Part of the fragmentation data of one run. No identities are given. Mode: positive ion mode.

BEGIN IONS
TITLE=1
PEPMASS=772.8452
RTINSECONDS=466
184.889 23
255.102 23
313.273 51
315.164 23
337.274 29
338.275 23
393.185 23
497.305 100
521.308 37
576.497 27
END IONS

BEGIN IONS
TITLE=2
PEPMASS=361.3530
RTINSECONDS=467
123.038 14
234.157 41
263.215 12
275.159 69
292.162 12
343.222 100
344.228 28
345.235 13
346.243 17
359.209 14
END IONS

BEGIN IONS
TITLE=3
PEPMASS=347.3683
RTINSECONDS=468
169.098 11
172.105 7
188.118 8
201.031 7
220.173 7
233.150 18
283.192 7
301.218 12
345.136 7
345.239 100
END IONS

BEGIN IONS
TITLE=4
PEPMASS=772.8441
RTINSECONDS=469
226.953 24
239.234 42
313.271 67
314.279 21
337.268 29
363.244 35
433.285 23
497.307 100
521.307 85
575.507 31
END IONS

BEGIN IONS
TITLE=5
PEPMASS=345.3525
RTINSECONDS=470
196.138 7
245.156 8
247.166 11
274.224 6
287.225 7
301.259 6
327.210 7
329.200 7
343.226 100
343.741 7
END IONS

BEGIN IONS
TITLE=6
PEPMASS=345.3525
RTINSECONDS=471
101.021 5
134.959 5
159.122 5
195.139 7
233.175 6
247.166 6
253.180 9
286.177 5
343.190 19
343.225 100
END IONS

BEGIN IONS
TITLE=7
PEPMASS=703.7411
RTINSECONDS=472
223.128 11
235.130 13
275.161 24
276.164 7
345.238 17
346.243 6
361.235 5
363.250 100
364.252 36
365.255 5
END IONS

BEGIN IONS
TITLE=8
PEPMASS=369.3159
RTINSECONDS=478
133.097 28
171.044 37
172.988 28
207.168 41
253.219 52
263.131 100
281.142 59
288.720 31
299.154 35
321.235 37
END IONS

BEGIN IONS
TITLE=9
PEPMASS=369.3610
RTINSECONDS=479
100.081 32
165.077 34
217.087 38
237.155 32
249.118 33
263.129 100
264.143 34
282.172 33
282.312 37
305.212 35
END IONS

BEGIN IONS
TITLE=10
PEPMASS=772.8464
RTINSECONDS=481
239.234 26
313.274 60
314.279 31
337.274 38
385.233 32
387.222 16
497.305 100
521.309 48
522.313 16
575.502 33
END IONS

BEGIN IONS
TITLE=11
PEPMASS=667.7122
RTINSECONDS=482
201.092 4
205.121 14
285.251 4
307.224 22
308.229 10
345.239 100
346.244 24
347.240 5
387.213 46
388.217 5
END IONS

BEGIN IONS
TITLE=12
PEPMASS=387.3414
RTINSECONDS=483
159.077 14
161.020 15
235.131 14
255.166 26
255.194 15
291.196 16
307.186 13
307.225 100
308.228 40
346.242 17
END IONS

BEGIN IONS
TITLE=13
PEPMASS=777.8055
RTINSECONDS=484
243.081 11
263.237 11
313.270 18
337.276 12
345.235 17
346.247 12
497.310 100
498.311 29
521.303 44
522.310 11
END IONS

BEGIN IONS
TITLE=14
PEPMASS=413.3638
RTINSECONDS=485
163.109 10
182.110 10
228.090 11
327.078 12
345.237 100
346.244 47
349.206 11
352.279 16
409.978 10
411.177 12
END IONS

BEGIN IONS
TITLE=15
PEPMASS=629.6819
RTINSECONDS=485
307.225 33
308.225 6
345.240 100
346.244 23
347.240 4
END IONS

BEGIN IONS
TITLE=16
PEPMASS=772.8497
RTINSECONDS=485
239.235 26
313.273 82
314.278 36
337.269 71
337.350 19
338.277 21
345.237 25
497.308 100
521.310 31
575.500 49
END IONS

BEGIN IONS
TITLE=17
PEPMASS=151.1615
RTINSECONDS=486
93.986 10
121.058 10
121.099 10
132.009 10
133.099 10
134.094 30
135.103 100
136.107 17
149.021 27
149.123 10
END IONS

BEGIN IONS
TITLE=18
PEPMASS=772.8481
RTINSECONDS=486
263.233 27
313.273 100
337.274 46
345.238 22
351.213 18
497.309 70
521.308 67
522.313 17
575.501 24
576.510 25
END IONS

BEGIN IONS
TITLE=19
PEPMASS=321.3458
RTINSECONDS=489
135.082 18
149.024 12
149.131 16
151.111 32
165.125 16
241.197 14
259.205 13
277.217 100
278.221 15
319.217 21
END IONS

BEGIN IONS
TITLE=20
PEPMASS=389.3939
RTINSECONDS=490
193.156 36
211.003 43
221.116 38
245.192 40
276.918 36
321.241 100
345.239 67
362.205 35
365.359 38
371.224 35
END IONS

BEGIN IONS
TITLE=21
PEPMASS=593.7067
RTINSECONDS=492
226.952 5
307.224 100
308.226 19
313.272 56
314.274 19
337.272 38
338.275 6
575.501 24
576.508 18
577.503 7
END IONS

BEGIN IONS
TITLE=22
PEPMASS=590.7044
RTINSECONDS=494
165.981 4
307.223 100
308.227 17
309.224 4
313.273 25
314.276 5
337.273 18
338.272 5
575.503 15
576.507 5
END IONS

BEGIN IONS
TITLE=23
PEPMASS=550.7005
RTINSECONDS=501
165.126 58
207.096 60
227.115 63
263.159 62
282.908 58
292.911 62
398.205 65
419.174 100
456.859 63
532.317 63
END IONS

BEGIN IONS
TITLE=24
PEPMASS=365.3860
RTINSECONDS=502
149.090 9
222.158 8
249.147 8
263.161 100
264.164 18
277.179 7
347.257 20
363.203 6
363.231 7
363.253 14
END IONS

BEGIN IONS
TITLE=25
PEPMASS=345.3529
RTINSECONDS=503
107.049 40
121.073 38
125.064 57
157.105 41
167.141 55
183.141 43
189.162 82
202.148 38
279.230 46
343.224 100
END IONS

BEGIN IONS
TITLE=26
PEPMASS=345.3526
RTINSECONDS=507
123.083 74
145.103 72
201.152 95
275.174 100
292.265 75
296.995 72
313.250 67
326.293 74
327.196 74
343.225 67
END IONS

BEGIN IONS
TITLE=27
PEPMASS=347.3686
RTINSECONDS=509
142.118 9
179.100 8
211.200 9
247.205 9
288.924 11
303.239 18
304.237 10
331.274 8
345.153 16
345.239 100
END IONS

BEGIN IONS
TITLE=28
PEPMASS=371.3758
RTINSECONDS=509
233.156 34
251.133 38
253.092 31
275.085 32
307.221 62
346.221 32
355.081 36
369.187 53
369.233 41
369.301 100
END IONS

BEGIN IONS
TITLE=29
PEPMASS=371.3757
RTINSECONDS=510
108.078 46
135.116 72
205.060 72
264.131 50
282.280 54
324.334 56
333.279 46
369.191 54
369.240 100
369.308 48
END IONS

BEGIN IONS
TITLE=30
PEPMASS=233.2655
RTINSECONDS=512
131.084 45
135.080 29
135.116 46
149.095 39
149.132 38
159.115 53
163.113 25
173.131 51
205.196 39
215.177 100
END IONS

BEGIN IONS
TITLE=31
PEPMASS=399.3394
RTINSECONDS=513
215.216 4
249.075 4
278.137 3
311.022 4
321.189 3
330.231 3
333.238 100
334.241 11
335.248 7
397.264 3
END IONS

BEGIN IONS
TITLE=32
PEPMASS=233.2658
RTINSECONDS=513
121.100 24
131.085 29
135.079 21
135.117 17
149.094 32
149.133 19
159.115 18
173.133 20
189.163 38
215.179 100
END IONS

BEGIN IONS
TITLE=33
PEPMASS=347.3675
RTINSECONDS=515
106.079 46
118.912 37
195.115 43
205.158 39
247.170 47
274.199 38
326.219 43
329.279 43
345.112 37
345.237 100
END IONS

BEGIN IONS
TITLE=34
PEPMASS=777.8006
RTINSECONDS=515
313.277 16
314.279 15
333.241 33
334.247 14
337.283 16
467.526 14
497.310 100
498.313 29
521.310 45
522.317 25
END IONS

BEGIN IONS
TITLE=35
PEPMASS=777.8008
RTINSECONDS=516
239.171 20
240.248 23
313.273 49
409.092 20
497.308 80
498.310 55
521.306 100
615.500 26
712.529 21
759.505 21
END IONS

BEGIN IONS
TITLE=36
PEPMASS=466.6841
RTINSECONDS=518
181.112 88
195.176 78
201.080 71
214.260 81
242.286 81
265.959 100
270.315 85
321.118 76
384.919 98
409.221 97
END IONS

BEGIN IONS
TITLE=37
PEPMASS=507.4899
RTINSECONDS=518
194.132 12
203.014 11
263.197 100
264.201 65
275.163 29
276.161 15
345.243 12
461.325 41
462.322 21
463.324 13
END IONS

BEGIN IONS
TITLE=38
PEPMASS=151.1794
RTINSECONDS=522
105.055 21
106.064 11
107.069 12
120.083 11
122.094 13
132.086 16
134.097 59
135.104 100
136.105 11
148.113 12
END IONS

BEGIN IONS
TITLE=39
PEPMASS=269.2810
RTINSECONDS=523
95.091 86
123.044 89
138.140 89
158.955 100
201.185 79
203.091 77
212.139 75
221.147 79
229.222 100
231.092 88
END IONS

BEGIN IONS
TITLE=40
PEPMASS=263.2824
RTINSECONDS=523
128.953 8
129.988 7
151.070 8
155.090 9
163.107 8
178.090 8
219.175 15
235.145 8
261.131 100
261.174 9
END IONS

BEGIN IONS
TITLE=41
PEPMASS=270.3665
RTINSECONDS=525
103.039 87
145.949 87
175.144 75
184.885 64
201.187 64
203.178 65
211.762 76
229.215 78
230.240 100
257.160 96
END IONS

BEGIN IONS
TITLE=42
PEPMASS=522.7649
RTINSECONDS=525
148.081 47
173.138 47
251.231 46
269.069 44
275.161 100
386.371 43
408.987 47
475.337 89
476.341 90
485.827 45
END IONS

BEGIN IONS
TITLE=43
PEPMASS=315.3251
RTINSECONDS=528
164.157 44
187.056 47
206.134 53
257.145 37
257.244 36
273.027 48
279.227 41
313.210 100
313.279 93
313.364 39
END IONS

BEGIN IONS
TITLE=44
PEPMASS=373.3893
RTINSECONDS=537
131.034 24
156.886 27
255.234 25
303.118 29
305.708 29
307.227 100
330.214 29
336.145 26
355.221 24
371.158 32
END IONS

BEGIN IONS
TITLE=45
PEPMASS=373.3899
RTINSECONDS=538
111.042 35
161.130 38
171.118 35
220.946 43
240.901 39
288.922 36
307.220 100
371.128 38
371.162 68
371.247 36
END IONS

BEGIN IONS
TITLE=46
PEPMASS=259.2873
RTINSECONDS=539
127.098 36
147.852 38
151.107 40
157.099 32
171.116 31
175.145 35
215.176 41
241.197 40
257.100 100
257.130 40
END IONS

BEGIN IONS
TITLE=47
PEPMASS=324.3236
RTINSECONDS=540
91.059 46
95.090 48
128.114 35
251.065 47
277.212 42
277.240 45
286.203 37
305.243 100
306.245 39
322.205 38
END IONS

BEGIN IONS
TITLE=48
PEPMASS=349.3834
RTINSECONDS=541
99.085 39
121.098 35
147.108 38
161.128 40
167.141 31
287.248 33
305.246 80
306.140 33
333.273 49
347.257 100
END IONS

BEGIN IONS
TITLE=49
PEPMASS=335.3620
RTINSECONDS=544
184.891 13
191.103 13
279.326 14
293.898 13
319.230 11
333.241 100
333.283 12
END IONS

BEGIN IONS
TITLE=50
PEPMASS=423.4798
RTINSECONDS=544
141.049 52
147.995 59
216.922 54
235.130 100
349.287 52
353.147 53
358.085 48
377.769 53
379.283 49
421.221 54
END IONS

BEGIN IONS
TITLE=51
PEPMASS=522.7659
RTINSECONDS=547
235.128 63
241.154 42
268.313 49
319.226 47
384.185 44
457.254 43
461.895 54
477.366 42
481.289 100
498.488 56
END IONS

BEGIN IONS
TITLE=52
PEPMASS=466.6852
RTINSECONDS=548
147.112 88
175.954 78
266.144 90
335.058 90
392.191 88
396.212 86
446.360 100
463.273 97
463.378 91
463.779 81
END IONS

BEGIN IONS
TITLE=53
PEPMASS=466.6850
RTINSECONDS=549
137.062 92
177.104 92
262.946 75
309.323 100
333.243 79
342.205 79
387.303 81
421.345 75
427.362 87
464.306 78
END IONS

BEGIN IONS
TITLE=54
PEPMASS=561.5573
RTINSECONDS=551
273.182 10
275.154 7
301.223 9
315.193 86
316.196 43
343.226 10
344.230 16
345.235 7
515.371 100
516.372 42
END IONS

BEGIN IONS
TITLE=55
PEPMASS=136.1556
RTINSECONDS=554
106.063 34
107.070 25
120.077 17
121.086 100
END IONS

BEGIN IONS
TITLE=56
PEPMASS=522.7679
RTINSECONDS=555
161.139 70
253.174 68
263.165 74
270.319 81
307.235 82
308.125 66
330.024 68
436.299 70
475.313 100
503.324 85
END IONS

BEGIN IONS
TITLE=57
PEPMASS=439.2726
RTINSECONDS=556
158.965 10
161.131 10
235.129 10
277.176 48
278.178 17
398.228 10
437.130 100
437.233 25
437.289 10
437.339 14
END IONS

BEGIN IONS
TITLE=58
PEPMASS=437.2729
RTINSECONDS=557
121.102 14
135.116 23
177.164 13
182.941 32
184.939 26
277.176 100
278.185 21
434.284 12
435.242 12
435.294 30
END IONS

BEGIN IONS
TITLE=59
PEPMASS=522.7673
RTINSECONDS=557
173.080 76
185.892 70
245.062 67
249.148 100
265.195 76
308.667 67
321.248 77
335.220 73
386.996 71
507.446 73
END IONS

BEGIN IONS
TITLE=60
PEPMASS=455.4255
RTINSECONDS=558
98.977 45
158.969 42
177.162 41
195.172 98
196.172 38
213.183 46
315.163 38
435.325 48
453.119 39
453.325 100
END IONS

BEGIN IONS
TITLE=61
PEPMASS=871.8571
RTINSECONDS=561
129.996 12
226.952 16
460.230 12
533.256 59
534.256 35
592.263 26
593.270 100
594.274 42
595.278 17
867.526 16
END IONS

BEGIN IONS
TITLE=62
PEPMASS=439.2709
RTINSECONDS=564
182.936 13
235.127 30
243.287 12
277.167 21
278.182 22
308.225 13
371.150 13
437.131 62
437.235 100
437.302 75
END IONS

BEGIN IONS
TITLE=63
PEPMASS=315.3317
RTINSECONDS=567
155.104 49
172.105 67
187.161 54
203.070 100
219.209 53
283.271 68
289.922 61
313.164 80
313.213 54
313.282 49
END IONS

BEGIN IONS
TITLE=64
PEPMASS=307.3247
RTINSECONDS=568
135.005 5
151.103 6
185.152 4
250.134 6
264.156 5
270.304 5
276.724 6
276.777 5
286.854 5
305.157 100
END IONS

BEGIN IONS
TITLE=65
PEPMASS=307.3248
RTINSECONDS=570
123.119 6
173.135 6
177.167 7
199.991 7
219.129 6
243.165 6
262.219 6
263.235 6
302.991 7
305.158 100
END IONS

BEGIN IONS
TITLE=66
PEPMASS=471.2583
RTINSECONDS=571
116.052 15
117.055 8
172.114 100
174.114 8
265.975 8
286.036 12
294.193 8
336.938 8
395.156 11
469.287 8
END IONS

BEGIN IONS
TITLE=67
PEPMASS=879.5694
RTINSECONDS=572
116.051 10
172.114 24
268.025 4
471.105 100
472.108 32
473.103 62
474.105 16
475.099 7
476.102 5
877.491 4
END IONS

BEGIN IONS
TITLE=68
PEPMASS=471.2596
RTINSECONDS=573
116.053 68
128.148 12
172.114 71
173.118 25
265.962 16
268.022 10
286.033 15
287.036 10
457.102 11
469.295 100
END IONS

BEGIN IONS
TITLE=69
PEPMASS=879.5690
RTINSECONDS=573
172.114 22
226.951 13
286.043 8
288.030 6
471.105 100
472.108 18
473.101 46
474.107 12
475.045 5
475.097 5
END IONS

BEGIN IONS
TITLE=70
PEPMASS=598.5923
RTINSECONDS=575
133.089 33
198.228 32
294.935 35
318.238 51
362.918 45
451.238 33
463.904 33
595.383 100
595.922 65
596.392 87
END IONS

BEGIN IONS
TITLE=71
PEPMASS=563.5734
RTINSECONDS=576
223.130 10
275.161 100
276.164 22
345.241 15
346.244 24
347.252 12
517.387 81
518.386 36
519.404 9
561.388 9
END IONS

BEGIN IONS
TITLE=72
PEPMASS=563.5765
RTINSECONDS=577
239.125 6
247.168 6
275.161 92
276.164 17
345.238 14
346.247 11
347.251 8
515.367 6
517.386 100
518.391 31
END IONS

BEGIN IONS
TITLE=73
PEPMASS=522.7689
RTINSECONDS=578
253.048 56
255.047 41
269.299 38
270.314 100
275.164 72
277.223 44
297.238 41
307.241 40
308.268 48
480.510 56
END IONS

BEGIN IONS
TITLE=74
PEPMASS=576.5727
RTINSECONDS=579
123.040 35
256.266 38
283.198 44
284.294 46
324.809 46
325.283 41
559.419 35
573.358 48
573.925 43
574.405 100
END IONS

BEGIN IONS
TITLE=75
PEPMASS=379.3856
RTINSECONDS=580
149.021 82
155.064 56
160.979 61
163.148 56
170.979 62
224.174 50
226.947 61
264.152 61
275.156 56
377.217 100
END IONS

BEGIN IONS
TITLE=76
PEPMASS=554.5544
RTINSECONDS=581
153.130 34
277.214 83
323.261 59
417.237 64
543.879 50
551.356 100
552.214 37
552.354 39
552.397 53
554.555 39
END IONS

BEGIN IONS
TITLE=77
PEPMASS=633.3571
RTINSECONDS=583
163.118 52
226.952 100
275.162 81
277.166 55
282.252 59
362.925 83
363.254 62
405.301 56
430.912 64
517.389 82
END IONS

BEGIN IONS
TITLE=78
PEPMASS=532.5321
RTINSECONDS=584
158.969 52
166.084 49
235.134 50
275.159 73
395.227 53
529.401 81
529.890 57
530.311 76
530.342 49
530.376 100
END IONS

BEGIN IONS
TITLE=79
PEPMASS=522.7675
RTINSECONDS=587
117.089 82
130.164 81
152.081 81
247.169 71
252.879 75
346.246 69
437.185 79
482.183 71
520.192 75
521.264 100
END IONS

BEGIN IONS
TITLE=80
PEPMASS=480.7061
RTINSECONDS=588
97.994 65
134.089 60
189.055 65
220.020 75
287.137 56
315.317 73
399.289 66
413.299 100
477.315 57
478.524 55
END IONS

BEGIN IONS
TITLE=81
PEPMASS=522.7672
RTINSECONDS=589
93.070 75
182.170 72
184.979 69
249.914 76
322.876 75
324.262 67
329.211 69
479.286 70
519.410 100
520.302 94
END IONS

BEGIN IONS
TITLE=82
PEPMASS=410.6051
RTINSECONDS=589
185.011 98
185.093 90
228.268 98
242.282 92
308.220 84
345.088 94
350.841 100
352.277 90
372.176 88
408.322 84
END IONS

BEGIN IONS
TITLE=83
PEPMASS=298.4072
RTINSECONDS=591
184.891 19
187.068 17
189.126 15
229.215 61
230.226 16
252.882 16
257.245 100
258.257 23
259.260 19
269.202 17
END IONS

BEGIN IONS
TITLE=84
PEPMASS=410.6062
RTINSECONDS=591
123.067 64
160.115 56
169.121 60
271.153 51
301.138 100
343.139 57
356.183 50
371.161 47
373.321 52
408.233 51
END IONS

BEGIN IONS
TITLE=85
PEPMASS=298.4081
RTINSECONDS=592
173.124 30
198.183 27
209.117 27
229.217 46
230.230 31
247.228 28
253.218 29
257.244 100
258.271 32
283.182 37
END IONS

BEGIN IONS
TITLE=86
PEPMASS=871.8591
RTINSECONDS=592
276.132 13
377.232 14
413.260 20
533.258 69
534.253 24
592.269 61
593.275 100
594.275 66
811.489 12
869.604 15
END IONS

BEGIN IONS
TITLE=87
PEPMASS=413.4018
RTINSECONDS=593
144.097 9
172.957 9
188.992 9
239.235 9
301.140 11
353.286 9
393.312 9
410.471 100
411.341 12
411.476 55
END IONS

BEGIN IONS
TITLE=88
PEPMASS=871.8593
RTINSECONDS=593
158.963 8
226.950 13
362.929 12
460.224 8
533.255 53
534.252 21
537.363 8
592.265 22
593.274 100
594.275 26
END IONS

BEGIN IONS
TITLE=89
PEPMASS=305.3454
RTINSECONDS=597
96.089 94
119.083 77
145.103 67
147.116 67
163.146 92
219.985 81
243.898 71
254.064 100
295.745 90
303.135 90
END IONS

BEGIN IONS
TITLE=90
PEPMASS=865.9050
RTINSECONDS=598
153.094 19
161.130 21
294.938 33
310.197 21
320.865 20
533.248 60
592.268 57
593.275 100
595.821 20
727.448 21
END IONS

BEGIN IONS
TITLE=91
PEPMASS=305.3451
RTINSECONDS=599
95.999 63
133.098 55
258.195 67
259.212 58
289.303 65
303.071 60
303.105 100
303.140 99
303.197 58
303.239 67
END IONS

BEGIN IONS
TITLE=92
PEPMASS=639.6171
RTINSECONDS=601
158.963 98
182.896 55
242.927 53
335.144 67
363.942 52
447.896 61
507.374 56
569.329 70
579.941 52
637.454 100
END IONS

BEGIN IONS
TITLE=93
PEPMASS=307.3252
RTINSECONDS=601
134.866 4
168.982 4
173.131 5
187.995 6
224.965 4
243.206 4
258.857 4
263.872 4
305.158 100
305.244 17
END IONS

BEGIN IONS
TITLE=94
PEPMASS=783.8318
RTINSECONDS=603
301.140 5
393.298 100
394.300 22
395.304 4
413.265 58
414.269 13
415.270 3
END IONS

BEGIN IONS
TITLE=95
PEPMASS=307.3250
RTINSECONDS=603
145.120 8
150.146 10
151.108 7
184.036 6
263.985 7
305.098 8
305.157 100
305.238 8
305.306 8
END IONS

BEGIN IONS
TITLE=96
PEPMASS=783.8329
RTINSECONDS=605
301.140 3
393.298 100
394.301 20
395.303 3
413.266 46
414.269 11
END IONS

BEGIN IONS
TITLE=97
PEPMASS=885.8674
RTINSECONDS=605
171.008 2
226.949 4
301.141 3
362.923 3
413.265 29
414.269 10
495.299 100
496.303 29
497.305 7
END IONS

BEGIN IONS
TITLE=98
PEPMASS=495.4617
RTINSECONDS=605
108.080 40
158.972 39
226.950 91
230.949 32
261.131 32
281.057 33
314.663 34
413.261 100
442.288 38
455.542 36
END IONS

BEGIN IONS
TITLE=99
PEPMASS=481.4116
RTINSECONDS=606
157.827 2
185.101 3
189.017 2
239.072 2
301.146 2
413.267 100
414.268 34
415.269 6
415.302 2
431.276 3
END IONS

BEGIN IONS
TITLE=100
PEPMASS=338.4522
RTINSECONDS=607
134.996 52
205.188 52
212.202 49
226.214 56
226.948 56
233.222 49
240.238 73
270.972 49
303.309 67
321.316 100
END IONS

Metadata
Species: Cyanobacteria
MS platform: maXis
Preparation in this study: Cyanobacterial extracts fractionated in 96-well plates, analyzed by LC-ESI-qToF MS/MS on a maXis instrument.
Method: LC-ESI-qToF MS/MS, maXis
Data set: Cyanobacteria
